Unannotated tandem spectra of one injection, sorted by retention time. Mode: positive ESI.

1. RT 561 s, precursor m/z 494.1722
285.312;0.13, 295.267;0.08, 309.247;0.13, 409.003;0.21, 409.866;0.12,
433.459;0.10, 434.158;0.24, 435.134;0.14, 436.155;0.10, 437.029;0.12,
445.120;1.00, 448.533;0.09, 450.196;0.08, 457.870;0.15, 459.197;0.12,
475.531;0.26, 476.330;0.64, 477.254;0.75

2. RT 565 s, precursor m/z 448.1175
147.066;0.09, 149.045;0.21, 149.062;0.05, 150.044;0.09, 151.042;0.10,
208.032;0.03, 225.055;0.04, 227.040;0.03, 326.987;0.04, 327.985;0.08,
340.995;0.04, 342.018;0.22, 343.015;0.44, 344.016;1.00, 360.029;0.12,
361.026;0.24, 362.027;0.42, 432.086;0.04

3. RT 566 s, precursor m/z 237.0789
57.003;0.03, 105.140;0.07, 122.032;0.03, 126.984;0.03, 136.111;0.09,
140.096;0.10, 153.112;0.04, 162.202;0.03, 163.182;0.05, 167.030;0.12,
171.096;0.09, 177.086;0.04, 178.988;0.04, 183.233;0.09, 190.188;0.03,
208.266;0.02, 218.239;0.04, 219.110;1.00

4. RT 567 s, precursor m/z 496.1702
211.151;0.03, 283.158;0.12, 352.851;0.09, 412.078;0.03, 419.345;0.04,
436.170;0.12, 437.043;0.06, 438.136;0.11, 439.237;0.07, 441.429;0.03,
447.145;0.15, 451.387;0.07, 462.491;0.04, 465.883;0.03, 476.986;0.07,
477.811;0.03, 479.374;1.00, 488.134;0.08

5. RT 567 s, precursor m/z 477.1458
164.852;0.10, 357.320;0.17, 360.967;0.09, 365.338;0.14, 392.022;0.08,
392.847;0.10, 400.854;0.11, 403.033;0.12, 404.962;0.09, 417.019;0.20,
418.108;0.26, 419.209;0.21, 421.339;0.08, 433.178;0.10, 441.263;0.10,
459.334;1.00, 460.210;0.60, 468.817;0.08

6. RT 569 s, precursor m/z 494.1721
175.218;0.02, 183.176;0.03, 249.831;0.02, 366.321;0.02, 371.063;0.02,
375.460;0.02, 409.046;0.02, 434.204;0.04, 435.411;0.03, 437.121;0.07,
445.081;1.00, 445.754;0.03, 449.506;0.03, 475.676;0.04, 476.428;0.16,
477.172;0.22, 487.840;0.03

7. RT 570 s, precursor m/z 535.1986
369.030;0.07, 449.795;0.14, 450.826;0.07, 453.120;0.08, 461.131;0.08,
466.104;0.06, 475.140;0.30, 476.207;0.09, 477.024;0.18, 491.282;0.12,
493.488;0.08, 499.123;0.08, 500.059;0.06, 508.907;0.06, 517.103;0.29,
518.271;0.26, 526.755;1.00, 527.455;0.13

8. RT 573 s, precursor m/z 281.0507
123.128;0.03, 140.065;0.04, 149.016;0.06, 151.081;0.07, 156.060;0.04,
180.193;0.03, 197.127;0.03, 205.214;0.21, 206.088;0.25, 207.092;1.00,
221.886;0.03, 239.115;0.10, 245.243;0.17, 262.232;0.05, 263.211;0.62,
264.213;0.24, 265.024;0.05, 267.864;0.04

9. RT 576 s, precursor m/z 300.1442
81.100;0.06, 124.108;0.05, 200.231;0.06, 214.982;0.16, 216.020;0.10,
219.036;0.07, 240.081;0.18, 241.155;0.14, 242.116;0.14, 243.091;0.06,
257.918;0.11, 259.024;0.15, 265.173;0.06, 272.292;0.13, 281.068;0.08,
282.272;0.62, 283.222;1.00, 284.131;0.07

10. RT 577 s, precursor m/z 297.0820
95.085;0.25, 100.059;0.24, 111.922;0.57, 161.013;0.23, 198.895;0.25,
199.236;0.27, 214.954;1.00, 243.192;0.21, 256.863;0.33, 260.298;0.23,
279.231;0.45, 281.051;0.81, 287.838;0.20

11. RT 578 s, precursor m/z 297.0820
165.138;0.02, 183.217;0.03, 209.209;0.03, 235.231;0.03, 237.186;0.08,
238.135;0.03, 254.961;0.04, 261.078;0.04, 265.270;0.02, 278.318;0.03,
279.292;0.33, 280.279;0.04, 281.086;1.00

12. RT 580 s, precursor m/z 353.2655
151.138;0.19, 171.166;0.25, 172.140;0.19, 173.185;0.46, 191.213;0.28,
219.144;0.25, 220.231;0.26, 221.142;0.19, 230.214;0.37, 269.020;0.15,
293.064;0.67, 294.047;0.32, 295.089;0.68, 307.334;0.16, 309.156;0.22,
317.254;0.25, 334.106;0.16, 335.135;1.00

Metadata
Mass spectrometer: LTQ Velos ETD
Run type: blank
Method: lipidomics LC-MS/MS positive mode
Dataset: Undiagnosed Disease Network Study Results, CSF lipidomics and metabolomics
